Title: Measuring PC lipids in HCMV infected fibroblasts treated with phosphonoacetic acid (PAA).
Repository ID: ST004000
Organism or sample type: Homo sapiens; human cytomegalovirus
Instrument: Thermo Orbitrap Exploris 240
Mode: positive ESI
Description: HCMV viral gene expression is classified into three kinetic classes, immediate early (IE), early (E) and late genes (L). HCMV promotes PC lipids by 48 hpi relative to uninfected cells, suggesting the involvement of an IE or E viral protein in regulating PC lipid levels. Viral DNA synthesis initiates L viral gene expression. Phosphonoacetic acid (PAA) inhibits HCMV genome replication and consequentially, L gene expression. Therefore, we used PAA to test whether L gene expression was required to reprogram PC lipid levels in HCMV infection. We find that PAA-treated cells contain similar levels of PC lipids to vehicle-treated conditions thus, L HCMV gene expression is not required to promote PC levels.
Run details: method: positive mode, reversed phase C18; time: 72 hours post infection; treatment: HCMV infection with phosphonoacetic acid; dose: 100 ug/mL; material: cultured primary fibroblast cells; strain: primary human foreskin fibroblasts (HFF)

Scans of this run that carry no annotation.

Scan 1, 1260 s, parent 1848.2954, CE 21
242.4867 99
263.3012 98
740.8961 86
860.4378 100

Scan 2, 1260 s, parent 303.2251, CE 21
84.9389 7
88.1122 12
102.1277 100
112.8538 6

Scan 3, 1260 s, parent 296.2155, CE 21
63.0048 8
68.9292 8
125.1074 64
126.1106 42
127.9271 8
162.8126 9
207.1855 60
208.1892 100
269.7257 8
277.9878 7

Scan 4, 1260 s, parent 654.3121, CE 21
88.1121 100
203.0855 96
364.8552 20

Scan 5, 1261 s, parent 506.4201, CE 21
102.1278 100
116.1073 84
214.0327 90
232.7915 70
326.9690 70
372.9609 70
437.4695 78

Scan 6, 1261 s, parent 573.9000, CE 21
89.1106 87
102.9195 88
160.1004 94
184.1682 100
207.0744 94
257.7618 83
282.1575 85
296.9301 100
504.1647 91

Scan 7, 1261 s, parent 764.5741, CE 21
102.1277 100
764.5739 36

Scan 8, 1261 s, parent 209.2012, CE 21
149.0233 4
209.2011 100

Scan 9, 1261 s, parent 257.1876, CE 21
66.9327 1
127.9107 1
143.0903 1
195.0128 3
196.0048 1
213.2572 1
222.0002 1
257.1874 100

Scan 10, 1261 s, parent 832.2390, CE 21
163.0919 5
170.1900 8
221.0836 7
279.0893 5
281.0516 8
295.1023 6
299.0618 15
355.0698 54
415.0344 9
429.0874 10
753.1965 7
832.2410 100

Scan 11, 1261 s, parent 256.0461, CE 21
125.1073 10
194.0092 59
256.0460 100

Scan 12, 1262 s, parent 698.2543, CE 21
134.9441 25
163.8282 25
221.0846 61
239.0951 27
295.1028 46
369.1227 31
698.2559 100

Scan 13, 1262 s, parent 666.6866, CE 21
102.1277 100
111.8702 7
119.9669 6
195.0299 7
276.8037 6
277.8185 6
327.3372 8
373.3762 7
484.9080 7
554.3374 8
565.5646 14
586.8049 7
610.4022 8
666.6879 38

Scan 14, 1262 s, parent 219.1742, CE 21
52.9404 2
62.9362 2
179.9340 2
219.1742 100

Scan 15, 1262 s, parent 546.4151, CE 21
69.0309 41
76.0859 43
156.1383 100
449.9847 49

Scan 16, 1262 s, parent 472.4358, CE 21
102.1278 100
114.8874 27
146.8295 32
192.1822 28
372.3808 35
378.7670 30

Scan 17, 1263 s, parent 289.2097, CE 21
88.1120 100
115.9662 11
132.8419 13
149.9884 12
207.8151 12

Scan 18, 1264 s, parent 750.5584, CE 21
88.1120 100
750.5582 54

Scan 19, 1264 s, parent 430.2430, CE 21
60.0809 20
64.9774 11
98.9843 10
158.9640 100
167.0743 6
251.9893 7
303.6776 7
383.3879 7
430.2428 65

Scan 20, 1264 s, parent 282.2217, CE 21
55.5222 4
57.1181 4
94.1740 4
193.5831 4
282.2217 100

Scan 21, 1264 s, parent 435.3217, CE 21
85.9601 92
141.9230 89
203.0547 79
281.1042 92
331.0637 100

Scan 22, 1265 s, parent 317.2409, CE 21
61.0818 8
102.1276 100
115.9084 6
179.1887 8
258.2296 7

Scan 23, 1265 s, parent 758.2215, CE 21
149.0450 13
221.0847 10
225.0434 4
239.0945 8
281.0512 16
299.0614 27
341.0177 10
344.9759 4
355.0693 14
359.0282 17
415.0371 13
429.0886 17
503.1067 11
758.2216 100

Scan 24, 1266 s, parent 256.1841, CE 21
88.0757 1
125.1076 1
194.0092 4
256.1840 100

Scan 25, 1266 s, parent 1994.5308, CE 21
174.1314 20
198.4394 19
203.0851 100
251.5454 22
284.3348 21
384.3369 22
390.6292 22
424.7484 23
648.6031 20
679.2266 22
1026.7689 24

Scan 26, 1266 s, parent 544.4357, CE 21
67.9575 87
71.9107 79
75.0348 83
78.9789 88
86.9257 94
139.9205 100
227.0831 98
266.9752 98
339.7821 86
380.8549 78
526.1299 88

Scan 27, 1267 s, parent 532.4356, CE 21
71.5174 23
98.1920 22
118.9728 19
142.1226 100
165.7580 20
169.2858 21
181.8183 21
226.5305 22
243.4268 25
285.4410 22

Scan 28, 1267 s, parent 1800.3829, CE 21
159.7174 94
171.2036 97
171.4101 97
205.1477 91
247.4584 90
291.4101 82
332.3446 85
383.7677 82
719.7272 98
1071.4651 95
1093.7886 96
1114.4498 100

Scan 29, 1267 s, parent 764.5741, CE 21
91.8841 10
102.1277 100
103.1312 30
104.1075 10
437.3061 13
522.5662 11
718.2627 11

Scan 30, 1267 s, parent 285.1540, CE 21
64.0058 7
116.9661 43
126.9063 7
159.0130 47
159.1904 7
201.0599 41
241.0918 29
243.1069 78
285.1535 100

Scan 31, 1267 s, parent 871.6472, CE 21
113.8388 9
123.9444 9
206.9044 9
209.2012 100
331.0507 8
341.1062 7
568.2896 8
871.6469 11

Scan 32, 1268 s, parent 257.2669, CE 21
107.1444 1
141.0514 1
195.0125 3
196.0051 1
257.2668 100

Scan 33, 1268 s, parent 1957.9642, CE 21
193.1001 59
231.9122 64
290.6738 62
295.9763 70
499.3665 70
558.0513 71
702.5255 67
868.8610 76
967.9619 72
1116.9750 69
1285.2584 75
1749.6323 100
1838.2277 75

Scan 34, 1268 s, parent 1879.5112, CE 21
704.2935 95
1703.7168 98
1725.8765 100

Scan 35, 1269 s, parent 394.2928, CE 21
130.8347 30
209.1175 100
351.4160 34
394.2975 37

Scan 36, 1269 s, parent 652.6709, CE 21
88.1120 100
106.0442 18
131.1129 17
158.9639 18
209.1498 21
276.9765 17
288.1032 17
509.5485 18
573.3580 16
608.0915 17

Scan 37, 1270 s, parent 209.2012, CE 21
149.0233 4
167.0337 1
209.2010 100

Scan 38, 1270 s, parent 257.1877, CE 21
69.0697 1
83.9413 1
124.0423 1
173.0289 1
195.0130 2
196.0062 1
215.0760 1
257.1874 100

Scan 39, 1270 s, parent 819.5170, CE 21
156.1747 100
349.3935 53
528.8712 50
621.9071 56

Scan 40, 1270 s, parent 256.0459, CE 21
125.1072 8
194.0092 61
256.0460 100

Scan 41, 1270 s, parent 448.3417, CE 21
71.0743 89
149.0230 100
150.0268 94
171.0477 88
310.0177 95

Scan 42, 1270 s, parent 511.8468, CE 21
133.0860 75
163.0576 45
327.2012 100
497.7616 53

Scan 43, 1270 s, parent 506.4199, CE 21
72.2012 88
75.2339 94
93.8095 89
116.1072 93
128.7428 100
170.1964 90
186.0462 99
195.7385 82

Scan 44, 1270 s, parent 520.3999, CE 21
69.8888 86
97.9799 89
99.0373 81
102.1274 100
104.1375 80
358.9030 84
369.3973 92

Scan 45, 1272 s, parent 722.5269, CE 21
166.8256 2
222.2427 2
231.8326 3
250.9264 3
262.1758 3
372.1660 3
495.2673 6
551.3286 20
563.9050 2
607.3911 35
663.4545 30
664.4567 3
690.2662 2
722.5265 100

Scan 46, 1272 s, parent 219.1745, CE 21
106.0526 2
219.1742 100

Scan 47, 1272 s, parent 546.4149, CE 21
74.0079 27
85.0098 35
126.0779 32
130.1061 30
150.9554 29
156.1382 100
178.2066 28
193.1844 30
201.7839 27
247.7178 31
263.1620 29

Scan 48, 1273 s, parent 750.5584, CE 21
88.1120 100
750.5583 59

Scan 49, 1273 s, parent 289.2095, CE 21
88.1121 100
119.8470 10
229.8559 8

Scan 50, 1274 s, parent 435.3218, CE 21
73.1048 22
75.9738 18
97.0325 19
216.0214 20
327.1507 19
339.0807 22
435.3258 100

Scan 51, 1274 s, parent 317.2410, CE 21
64.0855 8
95.9951 10
101.8956 9
102.1277 100
118.1214 9
147.9406 10

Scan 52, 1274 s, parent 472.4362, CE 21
102.1279 100
163.9836 31
247.0462 29
333.2058 30
367.9221 34
382.3099 34
387.0880 28
429.8509 29

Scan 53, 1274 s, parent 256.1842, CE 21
125.1074 1
194.0093 4
256.1840 100

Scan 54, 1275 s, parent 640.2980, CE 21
70.9674 19
102.1275 100
103.1306 16
175.1859 17
267.3029 17
503.3702 15
538.5356 19

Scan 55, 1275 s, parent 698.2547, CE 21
74.0965 25
88.1122 19
96.8712 19
102.1279 20
113.0936 19
221.0852 28
225.0426 25
239.0951 40
295.1028 21
299.0633 27
313.1146 27
369.1239 42
419.8064 21
698.2546 100

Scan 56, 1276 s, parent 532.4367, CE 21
124.8741 21
142.1228 100
369.9663 26
407.0750 21

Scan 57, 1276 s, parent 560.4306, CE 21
95.0157 45
158.9640 82
170.1540 100
192.0182 56
238.1298 53
523.9493 46
529.3971 46

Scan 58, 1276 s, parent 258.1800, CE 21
54.0840 4
71.0312 4
196.0050 8
210.9669 3
258.1789 100

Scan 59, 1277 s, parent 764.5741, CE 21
102.1276 100
764.5739 34

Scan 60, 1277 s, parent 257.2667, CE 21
58.0234 1
106.0925 1
195.0128 4
196.0050 1
204.0043 1
219.1293 1
257.2668 100

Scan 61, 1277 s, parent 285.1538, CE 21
58.0786 7
116.9662 33
122.1257 8
159.0132 36
201.0600 47
241.0910 24
243.1072 85
256.9471 7
285.1540 100

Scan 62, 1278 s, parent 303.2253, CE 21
88.1120 12
102.1276 100
110.8764 7
236.9035 6

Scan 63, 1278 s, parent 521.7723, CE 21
92.0594 21
330.8444 100
506.9299 23
521.7719 52

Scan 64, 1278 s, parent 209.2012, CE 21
149.0233 4
167.0337 1
209.2010 100

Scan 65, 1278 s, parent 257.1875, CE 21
63.8836 1
130.9814 1
140.9769 1
163.8188 1
181.1137 1
183.7982 1
195.0132 2
196.0049 1
251.2691 1
257.1875 100

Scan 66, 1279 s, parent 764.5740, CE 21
85.9587 15
97.1074 13
102.1277 100
103.1312 38
238.1947 15
397.0807 14

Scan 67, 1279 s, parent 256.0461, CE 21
88.0756 7
125.1072 13
194.0094 60
256.0460 100

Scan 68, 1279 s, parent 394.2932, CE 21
81.8749 41
150.0263 72
151.0280 46
168.9959 54
182.8962 56
209.1174 100
327.9260 46
382.1674 61

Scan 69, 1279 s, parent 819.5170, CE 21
156.1747 100
269.9999 36
310.6797 41
396.2307 37
543.9086 41

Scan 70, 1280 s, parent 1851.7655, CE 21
178.6754 74
181.9421 82
189.0676 71
197.0792 74
232.3781 70
289.3863 74
492.9878 91
557.9403 71
788.8976 70
868.1003 94
1037.1996 76
1284.4467 100
1437.2681 95

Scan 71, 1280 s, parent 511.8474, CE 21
59.9191 57
60.9029 51
133.0860 100
297.0277 53
303.3600 57
327.2003 84
451.9591 62
469.7991 66

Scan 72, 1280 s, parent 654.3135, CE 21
88.1121 100
96.0581 17
105.0812 15
158.9643 24
215.0647 20
411.9440 17
509.2614 16
532.5505 14
551.7228 21
622.3354 15

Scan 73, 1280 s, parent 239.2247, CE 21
89.0598 9
102.1276 100
188.9817 8

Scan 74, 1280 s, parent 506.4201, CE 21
59.0627 78
88.1122 84
88.8645 100
102.1278 99
128.1281 76
130.9847 79
155.9392 81
172.9461 81
184.2265 98
490.4906 89

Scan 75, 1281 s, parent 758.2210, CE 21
149.0446 9
167.0551 4
221.0845 6
225.0425 5
239.0951 8
281.0510 17
299.0616 26
341.0180 9
355.0702 15
359.0285 16
415.0364 13
429.0893 14
503.1057 10
758.2206 100

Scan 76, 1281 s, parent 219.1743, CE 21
78.9521 2
88.9774 2
137.1081 2
219.1742 100

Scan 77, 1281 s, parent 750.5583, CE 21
88.1120 100
750.5582 56

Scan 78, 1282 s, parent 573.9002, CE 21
78.0977 70
155.8413 79
158.9638 100
189.0255 81
502.0978 79

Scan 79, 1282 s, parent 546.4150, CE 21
111.4629 50
156.1382 100
202.0898 77

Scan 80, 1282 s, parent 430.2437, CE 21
60.0808 19
64.9775 6
98.9845 7
158.9640 100
240.7679 5
271.8985 6
336.2159 5
360.0306 6
415.2794 6
430.2436 61

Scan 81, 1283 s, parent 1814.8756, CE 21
167.1328 87
169.8847 76
212.3384 68
253.5525 79
254.6987 68
527.0444 91
845.3065 100
929.7380 89
931.3694 96
1220.7505 83
1779.1381 94

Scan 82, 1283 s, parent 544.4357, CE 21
71.0093 74
88.9775 70
154.1587 100
157.0593 74
320.6973 79
331.1257 87
349.4243 75
442.1577 72

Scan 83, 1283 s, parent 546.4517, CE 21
156.1383 100
177.1886 32
329.2357 35
341.3064 32
425.2603 31

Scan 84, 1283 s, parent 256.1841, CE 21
125.1073 1
194.0092 4
256.1840 100

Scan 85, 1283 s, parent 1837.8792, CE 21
158.8878 73
185.2144 79
186.7596 71
231.0945 80
236.5378 68
239.8370 83
264.0902 83
676.9437 94
754.5064 100
864.3903 85
994.6852 91
1402.8716 76
1526.6575 90
1615.7505 83

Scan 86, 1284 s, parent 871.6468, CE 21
124.0247 8
192.2381 10
209.2011 100
255.1503 10
426.9891 10
624.9556 9
751.9374 10
871.6436 16

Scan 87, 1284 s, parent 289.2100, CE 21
52.0513 8
88.1120 100
189.1853 8
276.9428 11

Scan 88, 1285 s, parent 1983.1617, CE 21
272.2702 65
325.6166 71
496.2775 75
624.9628 72
1167.7111 100
1689.1606 67

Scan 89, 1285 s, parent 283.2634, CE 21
54.9619 7
61.0086 6
85.9624 6
89.0598 11
92.9645 6
157.8959 5
166.0623 5
260.0628 5
283.2629 100

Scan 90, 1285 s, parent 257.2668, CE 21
77.9705 1
178.1840 1
195.0126 3
196.0050 1
254.0237 1
257.2668 100

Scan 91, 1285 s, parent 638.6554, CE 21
88.1126 5
102.1276 100
160.9921 5
217.2513 6
223.8639 5
231.8417 6
282.2782 7
299.3057 9
439.9161 6
460.0430 7
537.5373 14
565.5690 9
638.6561 26
